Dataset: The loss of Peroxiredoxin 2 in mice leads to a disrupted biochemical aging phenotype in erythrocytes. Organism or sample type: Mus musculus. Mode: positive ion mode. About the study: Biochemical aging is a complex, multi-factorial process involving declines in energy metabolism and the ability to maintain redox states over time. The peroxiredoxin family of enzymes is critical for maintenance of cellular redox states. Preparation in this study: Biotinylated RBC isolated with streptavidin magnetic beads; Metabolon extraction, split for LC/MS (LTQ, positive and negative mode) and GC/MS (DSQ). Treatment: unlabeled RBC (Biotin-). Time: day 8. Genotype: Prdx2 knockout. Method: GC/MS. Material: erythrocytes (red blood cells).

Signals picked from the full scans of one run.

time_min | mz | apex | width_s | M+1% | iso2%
13.26 | 282.1 | 1.8e5 | 1 | - | -
13.26 | 95.9 | 8.7e4 | 3 | - | -
13.27 | 313.3 | 6.8e4 | 1 | - | -
13.27 | 341.3 | 8.6e4 | 2 | - | -
13.27 | 71.9 | 8.1e4 | 3 | - | -
13.28 | 133.0 | 1.0e5 | 5 | - | -
13.29 | 283.1 | 8.3e4 | 3 | - | -
13.29 | 59.1 | 7.4e4 | 2 | - | -
13.29 | 95.2 | 7.8e4 | 3 | - | -
13.30 | 341.0 | 1.2e5 | 5 | 31 | -
13.30 | 280.8 | 1.4e5 | 2 | - | -
13.30 | 324.9 | 7.9e4 | 3 | - | -
13.31 | 148.1 | 9.1e4 | 1 | - | -
13.31 | 206.0 | 7.6e4 | 3 | - | -
13.31 | 313.6 | 7.2e4 | 1 | - | -
13.32 | 206.4 | 1.3e5 | 5 | - | -
13.32 | 146.1 | 6.8e4 | 2 | - | -
13.33 | 96.7 | 6.5e4 | 1 | - | -
13.33 | 355.4 | 7.1e4 | 1 | - | -
13.34 | 311.5 | 7.4e4 | 3 | - | -
13.34 | 267.1 | 6.7e4 | 3 | - | -
13.35 | 208.1 | 1.9e5 | 4 | - | -
13.36 | 273.3 | 1.8e5 | 1 | 28 | -
13.36 | 128.5 | 7.8e4 | 1 | - | -
13.36 | 144.1 | 7.7e4 | 2 | - | -
13.36 | 145.4 | 6.9e4 | 2 | - | -
13.36 | 275.3 | 6.6e4 | 2 | - | -
13.36 | 128.0 | 1.3e5 | 1 | - | -
13.36 | 205.1 | 7.9e4 | 3 | - | -
13.36 | 325.1 | 7.5e4 | 1 | - | -
13.36 | 129.1 | 7.2e4 | 2 | - | -
13.36 | 96.9 | 6.9e4 | 1 | - | -
13.36 | 359.2 | 6.7e4 | 1 | 30 | -
13.36 | 135.2 | 6.3e4 | 3 | - | -
13.37 | 74.1 | 2.0e5 | 3 | - | -
13.37 | 156.1 | 1.6e5 | 1 | - | -
13.37 | 146.2 | 1.4e5 | 1 | - | -
13.37 | 55.1 | 1.4e5 | 2 | - | -
13.37 | 186.2 | 1.1e5 | 1 | - | -
13.37 | 155.3 | 8.9e4 | 2 | - | -
13.37 | 218.2 | 7.8e4 | 1 | - | -
13.37 | 131.0 | 7.5e4 | 5 | - | -
13.37 | 346.2 | 7.3e4 | 2 | - | -
13.37 | 132.2 | 1.5e5 | 1 | - | -
13.37 | 100.1 | 7.8e4 | 1 | - | -
13.37 | 94.4 | 6.6e4 | 1 | - | -
13.37 | 103.1 | 6.5e4 | 1 | - | -
13.38 | 299.2 | 1.1e5 | 3 | - | -
13.39 | 59.0 | 6.2e4 | 4 | - | -
13.39 | 72.2 | 1.7e5 | 3 | - | -
13.40 | 96.0 | 1.8e5 | 1 | - | -
13.41 | 148.3 | 9.0e4 | 2 | - | -
13.41 | 117.0 | 6.7e4 | 2 | - | -
13.41 | 209.1 | 1.5e5 | 3 | 9 | -
13.42 | 206.1 | 1.1e5 | 3 | - | -
13.44 | 221.0 | 8.6e4 | 1 | - | -
13.44 | 205.5 | 7.9e4 | 9 | - | -
13.44 | 265.1 | 7.1e4 | 2 | - | -
13.44 | 115.2 | 6.5e4 | 2 | - | -
13.44 | 146.4 | 1.0e5 | 2 | - | -
13.45 | 280.6 | 1.1e5 | 2 | - | -
13.46 | 299.2 | 1.1e5 | 5 | - | -
13.46 | 74.1 | 2.1e5 | 3 | - | -
13.46 | 77.0 | 8.0e4 | 4 | - | -
13.46 | 156.1 | 7.3e4 | 1 | - | -
13.46 | 190.1 | 6.3e4 | 1 | - | -
13.46 | 345.3 | 6.2e4 | 2 | - | -
13.47 | 298.6 | 8.7e4 | 1 | - | -
13.48 | 313.3 | 7.0e4 | 2 | - | -
13.48 | 155.5 | 6.4e4 | 2 | - | -
13.49 | 281.3 | 2.3e5 | 1 | - | -
13.49 | 177.1 | 7.5e4 | 2 | - | -
13.49 | 206.4 | 1.7e5 | 3 | - | -
13.50 | 72.4 | 1.9e5 | 1 | - | -
13.50 | 55.1 | 7.2e4 | 1 | - | -
13.51 | 133.0 | 1.3e5 | 1 | - | -
13.51 | 96.6 | 7.2e4 | 2 | - | -
13.52 | 429.2 | 6.8e4 | 1 | - | -
13.52 | 131.2 | 7.3e4 | 2 | - | -
13.52 | 117.0 | 6.5e4 | 2 | - | -
13.53 | 193.1 | 9.9e4 | 3 | - | -
13.54 | 205.1 | 9.8e4 | 1 | - | -
13.54 | 205.6 | 7.2e4 | 3 | - | -
13.55 | 355.2 | 6.1e4 | 1 | - | -
13.56 | 280.3 | 8.4e4 | 2 | - | -
13.56 | 283.0 | 8.0e4 | 2 | - | -
13.56 | 342.2 | 9.4e4 | 1 | - | -
13.57 | 206.5 | 2.2e5 | 2 | - | -
13.57 | 146.5 | 7.5e4 | 1 | - | -
13.58 | 190.9 | 1.0e5 | 1 | - | -
13.58 | 148.1 | 6.8e4 | 3 | - | -
13.59 | 355.2 | 1.1e5 | 1 | - | -
13.59 | 206.1 | 1.1e5 | 1 | - | -
13.59 | 220.9 | 8.4e4 | 2 | - | -
13.59 | 429.3 | 7.2e4 | 1 | - | -
13.59 | 192.0 | 6.8e4 | 2 | - | -
13.60 | 221.2 | 1.0e5 | 3 | 25 | -
13.61 | 66.2 | 6.8e4 | 1 | - | -
13.61 | 203.2 | 1.3e5 | 1 | - | -
13.61 | 267.1 | 7.2e4 | 4 | - | -
13.63 | 205.6 | 6.1e4 | 6 | - | -
13.64 | 72.1 | 8.8e4 | 4 | - | -
13.64 | 132.7 | 7.9e4 | 3 | - | -
13.64 | 192.2 | 6.4e4 | 1 | - | -
13.65 | 299.0 | 1.8e5 | 1 | - | -
13.65 | 148.7 | 8.0e4 | 3 | - | -
13.66 | 96.2 | 1.3e5 | 2 | - | -
13.66 | 77.0 | 1.1e5 | 1 | - | -
13.66 | 131.0 | 7.1e4 | 2 | - | -
13.68 | 117.1 | 7.3e4 | 6 | - | -
13.69 | 280.6 | 8.3e4 | 3 | - | -
13.69 | 72.5 | 1.4e5 | 3 | - | -
13.69 | 209.4 | 6.3e4 | 2 | - | -
13.70 | 315.0 | 6.5e4 | 2 | - | -
13.71 | 133.0 | 9.8e4 | 2 | - | -
13.71 | 129.0 | 8.2e4 | 2 | - | -
13.71 | 342.2 | 8.2e4 | 1 | - | -
13.73 | 146.2 | 7.4e4 | 5 | - | -
13.73 | 193.1 | 1.0e5 | 4 | - | -
13.73 | 133.2 | 7.3e4 | 1 | - | -
13.73 | 299.2 | 1.1e5 | 7 | - | -
13.74 | 135.0 | 6.6e4 | 2 | - | -
13.75 | 206.2 | 1.6e5 | 4 | - | -
13.76 | 429.1 | 6.4e4 | 3 | - | -
13.76 | 55.2 | 7.6e4 | 2 | - | -
13.77 | 146.2 | 7.5e4 | 2 | - | -
13.77 | 57.1 | 6.1e4 | 2 | - | -
13.77 | 74.1 | 1.0e5 | 3 | - | -
13.78 | 93.1 | 7.9e4 | 2 | - | -
13.78 | 221.1 | 8.7e4 | 8 | - | -
13.79 | 72.4 | 9.8e4 | 3 | - | -
13.79 | 129.1 | 6.4e4 | 2 | - | -
13.79 | 148.1 | 7.3e4 | 3 | - | -
13.80 | 116.8 | 7.8e4 | 2 | - | -
13.80 | 342.1 | 7.4e4 | 2 | - | -
13.81 | 97.2 | 6.5e4 | 2 | - | -
13.81 | 311.2 | 8.0e4 | 3 | - | -
13.81 | 93.2 | 7.0e4 | 2 | - | -
13.82 | 191.1 | 1.6e5 | 6 | - | -
13.82 | 131.1 | 7.1e4 | 3 | - | -
13.82 | 177.1 | 8.0e4 | 2 | - | -
13.83 | 280.7 | 1.1e5 | 2 | - | -
13.83 | 264.8 | 7.2e4 | 2 | - | -
13.83 | 205.6 | 9.0e4 | 5 | - | -
13.84 | 95.5 | 6.9e4 | 2 | - | -
13.85 | 55.1 | 9.2e4 | 4 | - | -
13.85 | 132.4 | 8.1e4 | 2 | - | -
13.85 | 81.2 | 7.5e4 | 2 | - | -
13.85 | 128.2 | 6.4e4 | 2 | - | -
13.85 | 130.8 | 9.2e4 | 2 | - | -
13.85 | 268.3 | 6.1e4 | 1 | - | -
13.86 | 72.3 | 1.2e5 | 5 | - | -
13.86 | 77.0 | 1.1e5 | 1 | - | -
13.86 | 355.1 | 6.9e4 | 2 | - | -
13.86 | 131.2 | 6.7e4 | 2 | - | -
13.86 | 54.4 | 6.5e4 | 2 | - | -
13.87 | 299.1 | 1.0e5 | 2 | - | -
13.87 | 314.4 | 7.3e4 | 2 | - | -
13.88 | 206.5 | 2.2e5 | 2 | - | -
13.88 | 415.2 | 6.4e4 | 3 | - | -
13.88 | 193.1 | 1.1e5 | 2 | - | -
13.88 | 149.1 | 6.6e4 | 1 | - | -
13.88 | 342.1 | 6.1e4 | 4 | - | -
13.90 | 429.2 | 1.1e5 | 3 | - | -
13.90 | 203.3 | 6.8e4 | 2 | - | -
13.90 | 221.1 | 1.8e5 | 2 | 23 | 17
13.90 | 355.2 | 7.9e4 | 2 | - | -
13.91 | 428.9 | 7.2e4 | 2 | - | -
13.91 | 343.0 | 6.5e4 | 2 | - | -
13.91 | 324.8 | 6.3e4 | 3 | - | -
13.91 | 193.1 | 1.1e5 | 3 | - | -
13.91 | 267.1 | 7.4e4 | 6 | - | -
13.91 | 192.1 | 6.2e4 | 4 | - | -
13.92 | 191.1 | 1.4e5 | 9 | - | -
13.92 | 279.8 | 6.5e4 | 2 | - | -
13.93 | 341.6 | 8.6e4 | 1 | - | -
13.93 | 146.3 | 1.0e5 | 3 | - | -
13.94 | 146.9 | 2.6e5 | 3 | - | -
13.94 | 93.0 | 7.5e4 | 7 | - | -
13.94 | 299.3 | 6.6e4 | 2 | - | -
13.95 | 95.6 | 1.2e5 | 2 | - | -
13.95 | 134.1 | 7.4e4 | 1 | - | -
13.95 | 342.1 | 1.1e5 | 2 | - | -
13.95 | 204.3 | 6.1e4 | 1 | - | -
13.96 | 71.4 | 6.1e4 | 2 | - | -
13.97 | 299.1 | 1.2e5 | 8 | - | -
13.97 | 327.0 | 7.1e4 | 6 | - | -
13.98 | 205.3 | 1.0e5 | 3 | - | -
13.98 | 415.0 | 6.4e4 | 1 | - | -
13.99 | 135.0 | 7.5e4 | 4 | - | -
14.01 | 148.3 | 6.4e4 | 6 | - | -
14.01 | 69.1 | 6.4e4 | 1 | - | -
14.02 | 72.3 | 1.4e5 | 3 | - | -
14.02 | 149.1 | 7.3e4 | 2 | - | -
14.02 | 342.3 | 8.9e4 | 2 | - | -
14.02 | 129.0 | 7.9e4 | 2 | - | -
14.02 | 343.2 | 7.3e4 | 3 | - | -
14.03 | 283.2 | 1.5e5 | 1 | - | -
14.03 | 280.3 | 7.5e4 | 3 | - | -
14.03 | 210.2 | 8.1e4 | 1 | - | -
14.03 | 355.1 | 7.0e4 | 3 | - | -
14.05 | 298.7 | 8.2e4 | 2 | - | -
14.05 | 96.5 | 6.3e4 | 1 | - | -
14.05 | 324.9 | 6.8e4 | 3 | - | -
14.05 | 428.8 | 6.6e4 | 2 | - | -
14.06 | 221.1 | 1.4e5 | 2 | 26 | -
14.06 | 280.7 | 2.2e5 | 2 | - | -
14.07 | 131.0 | 8.7e4 | 1 | - | -
14.08 | 265.2 | 6.9e4 | 2 | - | -
14.08 | 355.2 | 6.5e4 | 2 | - | -
14.08 | 340.5 | 6.9e4 | 2 | - | -
14.08 | 343.0 | 6.9e4 | 4 | - | -
14.09 | 133.1 | 1.5e5 | 2 | - | -
14.10 | 146.3 | 9.0e4 | 3 | - | -
14.10 | 148.1 | 7.6e4 | 4 | - | -
14.11 | 205.9 | 7.8e4 | 2 | - | -
14.11 | 132.8 | 1.3e5 | 2 | - | -
14.11 | 249.1 | 6.2e4 | 3 | - | -
14.11 | 203.2 | 6.2e4 | 2 | - | -
14.13 | 176.8 | 1.1e5 | 2 | - | -
14.13 | 192.9 | 8.9e4 | 2 | - | -
14.13 | 117.1 | 7.2e4 | 5 | - | -
14.13 | 192.1 | 7.1e4 | 5 | - | -
14.13 | 267.2 | 1.2e5 | 3 | 26 | 24
14.13 | 324.8 | 6.1e4 | 2 | - | -
14.16 | 119.1 | 6.4e4 | 2 | - | -
14.16 | 430.4 | 6.4e4 | 1 | - | -
14.16 | 220.6 | 6.7e4 | 2 | - | -
14.16 | 93.1 | 6.8e4 | 4 | - | -
14.16 | 76.7 | 6.5e4 | 1 | - | -
14.17 | 190.7 | 1.0e5 | 1 | - | -
14.17 | 177.1 | 8.6e4 | 1 | - | -
14.17 | 429.1 | 8.3e4 | 3 | - | -
14.17 | 146.4 | 1.0e5 | 2 | - | -
14.17 | 129.1 | 8.3e4 | 3 | - | -
14.18 | 430.2 | 6.2e4 | 1 | - | -
14.18 | 210.2 | 6.6e4 | 1 | - | -
14.18 | 221.2 | 1.9e5 | 2 | 27 | -
14.18 | 148.1 | 1.0e5 | 8 | - | -
14.19 | 280.5 | 1.8e5 | 1 | - | -
14.19 | 205.8 | 1.3e5 | 2 | - | -
14.19 | 428.8 | 9.1e4 | 2 | - | -
14.19 | 149.1 | 9.3e4 | 4 | - | -
14.19 | 96.9 | 7.2e4 | 1 | - | -
14.19 | 72.1 | 6.3e4 | 2 | - | -
14.20 | 355.1 | 1.2e5 | 1 | - | -
14.20 | 77.1 | 8.0e4 | 3 | - | -
14.21 | 135.3 | 6.3e4 | 2 | - | -
14.21 | 146.6 | 7.8e4 | 1 | - | -
14.21 | 204.2 | 7.2e4 | 1 | - | -
14.21 | 192.4 | 6.7e4 | 5 | - | -
14.21 | 342.2 | 1.2e5 | 2 | - | -
14.21 | 327.1 | 9.5e4 | 2 | - | -
14.22 | 326.2 | 6.1e4 | 4 | - | -
14.22 | 96.9 | 6.2e4 | 3 | - | -
14.23 | 134.1 | 7.2e4 | 1 | - | -
14.23 | 131.2 | 6.8e4 | 2 | - | -
14.23 | 250.9 | 6.2e4 | 2 | - | -
14.23 | 133.1 | 1.5e5 | 3 | - | -
14.24 | 76.7 | 8.7e4 | 2 | - | -
14.24 | 117.1 | 6.8e4 | 3 | - | -
14.25 | 266.7 | 7.1e4 | 3 | - | -
14.25 | 146.0 | 6.6e4 | 2 | - | -
14.25 | 341.0 | 2.4e5 | 7 | - | -
14.26 | 55.1 | 1.1e5 | 1 | - | -
14.27 | 72.2 | 1.5e5 | 3 | - | -
14.27 | 93.1 | 7.3e4 | 2 | - | -
14.28 | 117.2 | 1.1e5 | 1 | - | -
14.28 | 132.4 | 9.6e4 | 1 | - | -
14.28 | 204.3 | 9.2e4 | 2 | - | -
14.28 | 280.2 | 6.2e4 | 2 | - | -
14.28 | 283.1 | 1.5e5 | 8 | - | -
14.28 | 59.1 | 6.8e4 | 3 | - | -
14.29 | 146.3 | 8.9e4 | 4 | - | -
14.29 | 203.2 | 6.2e4 | 2 | - | -
14.29 | 429.1 | 1.1e5 | 6 | - | -
14.29 | 251.1 | 7.8e4 | 1 | - | -
14.30 | 415.1 | 7.4e4 | 4 | - | -
14.30 | 119.0 | 7.4e4 | 3 | - | -
14.30 | 145.3 | 6.3e4 | 4 | - | -
14.31 | 249.3 | 6.5e4 | 3 | - | -
14.32 | 129.1 | 9.1e4 | 5 | - | -
14.32 | 340.5 | 9.0e4 | 5 | - | -
14.32 | 328.1 | 6.6e4 | 3 | - | -
14.32 | 357.1 | 6.2e4 | 1 | - | -
14.33 | 285.1 | 7.0e4 | 1 | - | -
14.33 | 430.2 | 8.0e4 | 1 | - | -
14.33 | 55.2 | 7.7e4 | 1 | - | -
14.33 | 329.0 | 6.2e4 | 1 | - | -
14.33 | 133.1 | 1.6e5 | 5 | - | -
14.33 | 210.1 | 6.4e4 | 2 | - | -
14.34 | 177.0 | 6.8e4 | 2 | - | -
14.35 | 54.9 | 6.2e4 | 3 | - | -
14.35 | 149.1 | 8.4e4 | 4 | - | -
14.35 | 324.7 | 8.2e4 | 2 | - | -
14.35 | 222.1 | 6.4e4 | 2 | - | -
14.37 | 283.9 | 6.3e4 | 1 | - | -
14.37 | 280.4 | 9.4e4 | 3 | - | -
14.38 | 71.1 | 6.5e4 | 5 | - | -
14.38 | 268.1 | 6.2e4 | 1 | - | -
14.38 | 148.1 | 9.1e4 | 6 | - | -
14.38 | 131.1 | 8.3e4 | 4 | - | -
14.38 | 132.3 | 6.2e4 | 4 | - | -
14.38 | 119.0 | 8.0e4 | 5 | - | -
14.38 | 251.1 | 7.2e4 | 6 | - | -
14.39 | 95.1 | 6.9e4 | 6 | - | -
14.39 | 343.0 | 1.0e5 | 5 | - | -
14.39 | 315.3 | 7.9e4 | 1 | - | -
14.39 | 119.3 | 7.3e4 | 1 | - | -
14.39 | 266.4 | 7.0e4 | 3 | - | -
14.39 | 55.1 | 6.8e4 | 10 | - | -
14.40 | 299.2 | 9.8e4 | 5 | - | -
14.40 | 230.2 | 8.5e4 | 1 | - | -
14.40 | 59.1 | 8.3e4 | 2 | - | -
14.40 | 169.2 | 6.6e4 | 2 | - | -
14.40 | 117.1 | 7.8e4 | 3 | - | -
14.40 | 340.3 | 7.7e4 | 3 | - | -
14.40 | 77.0 | 8.1e4 | 8 | - | -
14.41 | 204.4 | 8.8e4 | 2 | - | -
14.41 | 69.1 | 6.7e4 | 3 | - | -
14.41 | 206.2 | 2.8e5 | 4 | - | -
14.42 | 249.1 | 8.0e4 | 3 | - | -
14.43 | 205.0 | 1.2e5 | 2 | - | -
14.43 | 265.7 | 7.9e4 | 1 | - | -
14.43 | 415.2 | 7.3e4 | 5 | - | -
14.43 | 162.6 | 6.7e4 | 2 | - | -
14.44 | 342.4 | 6.5e4 | 3 | - | -
14.45 | 283.0 | 1.4e5 | 2 | - | -
14.45 | 221.2 | 1.4e5 | 2 | - | -
14.45 | 204.4 | 1.0e5 | 2 | - | -
14.46 | 355.1 | 1.4e5 | 7 | 35 | -
14.46 | 219.1 | 6.4e4 | 2 | - | -
14.46 | 72.4 | 2.3e5 | 3 | - | -
14.46 | 129.1 | 9.0e4 | 3 | - | -
14.46 | 163.0 | 6.8e4 | 2 | - | -
14.47 | 430.1 | 8.8e4 | 2 | - | -
14.47 | 135.1 | 8.5e4 | 3 | - | -
14.48 | 206.5 | 2.8e5 | 2 | - | -
14.48 | 340.0 | 6.3e4 | 3 | - | -
14.49 | 343.1 | 1.4e5 | 2 | - | -
14.49 | 146.1 | 9.8e4 | 2 | - | -
14.49 | 206.1 | 2.3e5 | 2 | - | -
14.49 | 145.2 | 7.1e4 | 2 | - | -
14.50 | 204.4 | 7.3e4 | 1 | - | -
14.50 | 190.3 | 7.1e4 | 5 | - | -
14.51 | 95.7 | 8.7e4 | 2 | - | -
14.51 | 117.4 | 7.3e4 | 1 | - | -
14.51 | 203.1 | 8.2e4 | 1 | - | -
14.52 | 149.1 | 1.1e5 | 1 | - | -
14.52 | 146.2 | 9.3e4 | 2 | - | -
14.53 | 203.9 | 6.2e4 | 2 | - | -
14.53 | 249.1 | 9.6e4 | 3 | - | -
14.53 | 116.9 | 7.5e4 | 6 | - | -
14.53 | 429.9 | 7.2e4 | 1 | - | -
14.53 | 415.2 | 6.3e4 | 3 | 43 | 27
14.53 | 163.1 | 6.2e4 | 1 | - | -
14.54 | 72.2 | 1.8e5 | 3 | - | -
14.55 | 284.0 | 6.1e4 | 3 | - | -
14.55 | 205.3 | 9.8e4 | 1 | - | -
14.55 | 430.2 | 6.2e4 | 2 | - | -
14.56 | 265.1 | 1.5e5 | 2 | - | -
14.57 | 81.1 | 7.7e4 | 1 | - | -
14.57 | 59.2 | 6.6e4 | 2 | - | -
14.57 | 248.6 | 6.4e4 | 2 | - | -
14.58 | 210.2 | 6.5e4 | 2 | - | -
14.59 | 251.0 | 6.1e4 | 3 | - | -
14.59 | 283.1 | 1.9e5 | 4 | - | -
14.60 | 220.4 | 6.6e4 | 4 | - | -
14.60 | 117.2 | 7.3e4 | 1 | - | -
14.60 | 134.5 | 6.6e4 | 3 | - | -
14.60 | 416.1 | 6.2e4 | 2 | 38 | -
14.61 | 280.3 | 1.2e5 | 4 | - | -
14.61 | 328.1 | 7.4e4 | 1 | - | -
14.61 | 284.0 | 7.3e4 | 2 | - | -
14.61 | 299.1 | 7.1e4 | 2 | - | -
14.62 | 342.0 | 1.5e5 | 1 | - | -
14.62 | 327.3 | 1.1e5 | 1 | - | -
14.62 | 204.4 | 8.8e4 | 2 | - | -
14.62 | 428.8 | 8.7e4 | 2 | - | -
14.62 | 190.2 | 7.1e4 | 1 | - | -
14.62 | 401.0 | 6.1e4 | 3 | - | -
14.63 | 95.3 | 9.2e4 | 1 | - | -
14.63 | 326.1 | 7.5e4 | 5 | - | -
14.63 | 415.1 | 6.3e4 | 2 | - | -
14.64 | 278.6 | 6.1e4 | 1 | - | -
14.64 | 204.2 | 9.9e4 | 1 | - | -
14.64 | 177.3 | 6.9e4 | 2 | - | -
14.65 | 205.0 | 1.9e5 | 2 | - | -
14.65 | 117.0 | 9.3e4 | 2 | - | -
14.65 | 105.0 | 7.7e4 | 1 | - | -
14.65 | 134.1 | 1.9e5 | 1 | - | -
14.65 | 220.2 | 9.8e4 | 1 | - | -
14.65 | 145.0 | 6.3e4 | 3 | - | -
14.65 | 265.0 | 1.2e5 | 2 | - | -
14.65 | 103.0 | 9.7e4 | 2 | - | -
14.65 | 145.3 | 9.3e4 | 2 | - | -
14.66 | 327.3 | 1.3e5 | 2 | 35 | -
14.66 | 266.2 | 6.3e4 | 2 | - | -
14.66 | 131.2 | 6.3e4 | 5 | - | -
14.66 | 249.0 | 9.4e4 | 1 | - | -
